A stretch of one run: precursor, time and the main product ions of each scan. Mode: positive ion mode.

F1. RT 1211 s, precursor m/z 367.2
strong (>30%): 193.1 237.3 265.2 279.1 293.3 307.2 309.2 349.3
medium (5-30%): 122.8 137.1 141.0 176.8 179.1 181.1 187.2 195.0 197.2 207.1 209.2 223.0 224.9 235.1 249.2 251.1 253.0 263.2 295.2 303.3 305.3 308.3 321.3 322.5 330.6 331.4 337.3 348.3

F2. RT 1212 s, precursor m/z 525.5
strong (>30%): 481.4 497.4 525.3
medium (5-30%): 223.1 225.0 237.2 243.1 259.3 277.3 281.2 287.2 293.5 295.2 305.2 322.8 337.2 351.3 353.2 365.1 380.4 387.1 395.1 409.2 413.3 437.3 439.3 451.3 453.3 454.3 465.2 467.3 482.3 489.5 498.5 506.4 507.3

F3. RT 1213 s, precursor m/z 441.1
strong (>30%): 237.2 251.0 311.2
medium (5-30%): 165.0 178.9 181.0 193.1 197.0 209.1 221.2 235.1 253.1 257.2 265.4 267.0 269.0 281.3 293.3 294.9 307.0 309.1 323.4 325.2 353.3 367.3 381.1 382.3 383.3 395.2 397.2 409.2 422.6 423.4
weak (<5%): 194.9 196.3 297.4

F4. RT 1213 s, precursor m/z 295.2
strong (>30%): 237.0 277.2
medium (5-30%): 123.0 137.1 165.1 178.9 180.9 195.2 207.1 221.0 223.0 233.1 235.1 239.1 249.2 259.2 267.2
weak (<5%): 108.9 135.1 177.0 211.1 231.1 251.2

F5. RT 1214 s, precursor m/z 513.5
strong (>30%): 513.5
medium (5-30%): 179.1 191.0 193.0 209.0 251.1 253.1 265.1 267.2 293.3 295.1 309.2 323.3 325.2 351.3 353.2 365.4 383.3 393.4 399.4 406.8 425.3 439.4 453.2 455.3 469.3 495.4
weak (<5%): 181.1 283.3 291.2 307.3 313.3 335.4 347.5 395.0 437.3

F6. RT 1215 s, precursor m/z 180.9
strong (>30%): 121.0 122.9 135.0 139.1 163.0
medium (5-30%): 107.0 108.9 111.0 117.1 124.9 134.2 137.0 138.1 139.9 145.1 152.1 152.9 161.9 166.2
weak (<5%): 94.9 120.0 156.9 165.4 181.0

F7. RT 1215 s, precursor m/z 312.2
strong (>30%): 102.0 252.1 253.0 254.1 256.5 275.6 293.3 294.4 312.3
medium (5-30%): 95.1 116.0 123.1 139.0 143.3 149.0 169.0 171.2 178.9 181.7 183.1 184.1 185.0 195.3 199.3 212.2 222.1 224.3 229.1 235.4 237.3 238.1 238.9 270.2 271.1 279.2 303.0

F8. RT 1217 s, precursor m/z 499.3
strong (>30%): 237.2 253.2 295.2 309.3 311.1 350.9 367.2 369.4 425.0 439.4 480.4 481.3
medium (5-30%): 181.0 193.0 196.9 221.0 251.1 254.1 255.1 265.2 267.1 279.2 281.6 293.1 337.4 339.1 353.3 368.5 383.2 399.1 438.2 462.4 463.1 465.5 467.4 474.8

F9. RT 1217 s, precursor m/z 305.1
strong (>30%): 122.7 212.3 245.2 259.2 269.3 286.5 287.2 305.0
medium (5-30%): 90.9 120.0 121.0 133.1 135.0 163.1 165.0 169.3 179.2 191.0 193.2 201.2 205.2 206.9 213.3 216.2 217.2 221.3 223.1 232.2 242.1 243.2 247.1 248.9 261.1 263.1 268.5 277.1

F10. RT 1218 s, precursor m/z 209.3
strong (>30%): 135.0 153.0 167.1 191.2 193.1
medium (5-30%): 82.8 107.1 109.0 111.0 113.0 121.0 122.8 124.9 137.1 139.0 147.1 149.1 151.0 163.1 165.1 173.2 181.1 185.8 194.2 209.1
weak (<5%): 81.0 94.9 97.0 133.1 152.0 166.5 168.0 175.1

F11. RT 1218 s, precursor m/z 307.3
strong (>30%): 247.2 249.1 289.2
medium (5-30%): 119.1 122.9 148.9 160.9 163.2 167.0 176.3 177.0 179.1 186.9 189.0 191.1 193.1 201.3 206.9 209.2 217.9 219.1 221.3 229.3 231.0 233.0 234.6 243.2 245.1 251.2 261.1 263.2 265.3 271.2 279.1 307.2
weak (<5%): 280.4

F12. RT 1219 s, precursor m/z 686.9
strong (>30%): 668.9 686.6
medium (5-30%): 293.4 310.0 325.2 353.3 353.9 359.5 368.7 383.3 385.2 409.3 423.2 443.6 448.3 481.4 487.0 496.5 513.4 523.7 525.6 555.6 556.6 573.3 574.6 580.6 601.7 622.1 622.9 625.5 629.4 649.5 653.4 655.5 657.8 664.6

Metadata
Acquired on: LTQ XL
Run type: standard
Title: Analysis of botanicals and botanical supplements by LC-MS/MS-based molecular networking: approaches for annotating plant metabolites and authentication
Repository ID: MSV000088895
